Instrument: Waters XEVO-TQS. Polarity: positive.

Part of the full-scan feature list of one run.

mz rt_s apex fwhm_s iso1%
537.037 870 1.3e7 16 -
570.707 871 1.7e7 17 -
760.555 872 1.4e7 16 -
268.434 872 1.3e7 7 -
401.971 872 1.3e7 12 -
157.999 872 1.2e7 5 -
460.672 873 1.3e7 10 -
760.939 873 1.3e7 16 -
267.922 874 1.5e7 24 -
687.139 874 1.3e7 17 -
760.811 874 1.3e7 16 -
609.369 877 1.3e7 14 -
326.305 881 1.5e7 37 -
349.095 883 1.5e7 32 -
348.967 887 1.4e7 6 -
402.035 887 1.3e7 11 -
834.482 891 1.4e7 7 -
760.811 891 1.3e7 10 -
834.546 892 1.3e7 7 -
362.794 893 1.4e7 7 -
761.067 894 1.4e7 14 -
760.747 894 1.4e7 5 -
